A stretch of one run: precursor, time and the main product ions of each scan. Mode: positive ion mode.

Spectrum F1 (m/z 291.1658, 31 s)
{mass=91.123; intensity=100 / mass=127.100; intensity=28 / mass=129.097; intensity=21 / mass=237.983; intensity=6 / mass=240.168; intensity=5 / mass=105.063; intensity=5 / mass=171.896; intensity=5 / mass=93.071; intensity=5}

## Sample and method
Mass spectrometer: Q Exactive
Run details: method: Q Exactive; run type: blank
Project: 220420 CCEP2107JA EnvMetabOrbi
Keywords: Ocean
